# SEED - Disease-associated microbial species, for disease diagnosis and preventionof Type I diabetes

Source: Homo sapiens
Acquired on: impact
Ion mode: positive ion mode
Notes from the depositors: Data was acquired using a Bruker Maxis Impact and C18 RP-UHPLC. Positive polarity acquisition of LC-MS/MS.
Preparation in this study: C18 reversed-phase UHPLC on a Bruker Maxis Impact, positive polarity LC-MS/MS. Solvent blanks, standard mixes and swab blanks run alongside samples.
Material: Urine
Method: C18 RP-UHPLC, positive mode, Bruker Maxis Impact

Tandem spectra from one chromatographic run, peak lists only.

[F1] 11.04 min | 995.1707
226.957   3%,
960.682   100%,
961.066   2%,
961.183   93%,
961.685   52%,
962.187   30%,
962.685   10%,
963.188   3%

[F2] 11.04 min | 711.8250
226.956   10%,
648.123   29%,
648.456   15%,
648.783   12%,
708.227   10%,
708.498   15%,
709.606   20%,
709.748   16%,
709.997   11%,
711.829   100%

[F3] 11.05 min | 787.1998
226.956   12%,
764.205   93%,
764.539   100%,
764.872   70%,
765.209   41%,
765.540   21%,
783.554   11%,
783.882   14%,
784.542   13%,
785.562   27%

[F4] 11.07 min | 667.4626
226.957   2%,
648.118   95%,
648.452   100%,
648.786   56%,
649.121   21%,
649.449   5%,
665.577   5%,
667.466   30%

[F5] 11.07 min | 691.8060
226.956   25%,
648.118   100%,
648.453   89%,
648.786   56%,
649.120   23%,
667.465   34%,
667.801   39%,
668.132   23%,
689.463   15%,
691.807   58%

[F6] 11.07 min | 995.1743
226.952   5%,
960.679   100%,
961.029   2%,
961.182   98%,
961.684   54%,
962.188   25%,
962.685   12%,
963.171   3%,
991.203   3%

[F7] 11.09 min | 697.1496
158.969   10%,
218.922   8%,
226.955   24%,
648.117   54%,
648.452   100%,
648.786   72%,
649.119   36%,
649.454   7%,
695.491   5%,
697.150   79%

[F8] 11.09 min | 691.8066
226.955   31%,
648.117   100%,
648.451   92%,
648.786   63%,
649.121   23%,
667.464   95%,
667.799   78%,
668.134   46%,
668.467   27%,
691.808   57%

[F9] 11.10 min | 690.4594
226.956   26%,
648.117   94%,
648.452   100%,
648.784   48%,
649.117   17%,
666.792   26%,
667.464   86%,
667.799   81%,
668.132   47%,
668.466   22%

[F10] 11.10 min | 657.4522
380.254   24%,
389.254   26%,
409.270   19%,
438.295   22%,
447.302   40%,
496.338   16%,
505.340   27%,
563.384   37%,
621.423   34%,
657.447   100%

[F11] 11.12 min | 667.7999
226.953   2%,
648.117   59%,
648.452   54%,
648.784   29%,
649.119   11%,
649.452   4%,
665.579   5%,
665.963   1%,
666.219   1%,
667.799   100%

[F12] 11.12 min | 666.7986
226.955   7%,
648.117   100%,
648.451   94%,
648.787   43%,
649.120   15%,
649.452   5%,
663.471   6%,
664.197   3%,
664.454   3%,
666.792   45%

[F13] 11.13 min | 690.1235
648.115   29%,
648.451   28%,
648.785   13%,
666.797   12%,
667.128   16%,
667.465   79%,
667.799   100%,
668.134   62%,
668.467   35%,
668.799   14%

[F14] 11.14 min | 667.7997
226.959   1%,
648.118   18%,
648.452   19%,
648.787   9%,
649.120   3%,
649.458   2%,
665.575   2%,
665.958   1%,
666.216   1%,
667.799   100%

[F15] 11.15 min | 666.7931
226.954   6%,
648.117   100%,
648.451   93%,
648.787   50%,
649.119   19%,
663.471   11%,
663.940   7%,
664.193   6%,
664.458   7%,
666.794   81%

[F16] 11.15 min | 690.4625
226.955   11%,
648.117   16%,
648.450   10%,
666.796   12%,
667.133   12%,
667.465   100%,
667.800   100%,
668.134   68%,
668.468   31%,
668.802   16%

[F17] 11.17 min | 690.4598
226.956   7%,
648.117   7%,
648.449   5%,
666.795   8%,
667.128   9%,
667.464   97%,
667.799   100%,
668.133   64%,
668.469   31%,
668.802   12%

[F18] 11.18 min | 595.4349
90.978   2%,
129.990   2%,
158.966   4%,
180.104   2%,
216.925   3%,
226.954   6%,
256.966   2%,
265.970   2%,
504.251   2%,
595.436   100%

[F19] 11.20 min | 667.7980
648.118   2%,
648.452   2%,
648.785   1%,
665.577   1%,
667.798   100%

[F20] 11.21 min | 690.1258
226.955   3%,
666.796   3%,
667.124   3%,
667.465   90%,
667.799   100%,
668.134   73%,
668.467   35%,
668.803   11%,
669.138   3%

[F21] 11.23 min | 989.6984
226.955   2%,
243.943   1%,
337.113   1%,
389.250   1%,
430.917   1%,
621.424   1%,
679.468   1%,
960.673   1%,
961.188   1%,
989.701   100%

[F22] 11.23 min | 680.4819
337.109   41%,
338.116   8%,
365.142   100%,
366.144   15%,
389.255   9%,
447.297   11%,
505.342   11%,
621.426   10%,
677.461   8%,
678.459   9%

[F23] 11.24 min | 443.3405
226.957   5%,
259.040   6%,
315.105   6%,
337.113   3%,
441.325   5%,
443.341   100%

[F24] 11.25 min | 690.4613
226.955   2%,
667.465   95%,
667.799   100%,
668.134   70%,
668.467   34%,
668.801   13%,
669.135   4%

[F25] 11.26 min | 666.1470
389.257   65%,
409.271   70%,
438.293   64%,
447.299   75%,
467.317   59%,
505.341   54%,
621.427   70%,
663.469   100%,
664.193   54%,
664.450   62%

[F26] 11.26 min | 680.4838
337.110   50%,
365.141   100%,
366.144   18%,
389.257   15%,
447.299   14%,
505.342   15%,
563.386   13%,
621.425   13%,
677.466   9%,
680.477   14%

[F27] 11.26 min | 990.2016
158.967   1%,
226.957   2%,
430.918   1%,
505.342   1%,
621.430   1%,
960.682   1%,
988.692   1%,
990.202   100%

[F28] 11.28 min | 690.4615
667.464   93%,
667.798   100%,
668.133   65%,
668.468   32%,
668.802   13%,
669.133   5%

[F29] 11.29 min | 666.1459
409.271   100%,
438.293   78%,
447.299   96%,
467.315   95%,
496.337   74%,
505.338   83%,
563.379   72%,
621.426   69%,
663.468   99%,
664.195   68%

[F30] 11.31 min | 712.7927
667.464   90%,
667.800   100%,
668.133   73%,
668.465   33%,
668.798   15%,
686.809   8%,
687.147   11%,
687.478   6%,
710.820   39%,
711.154   47%
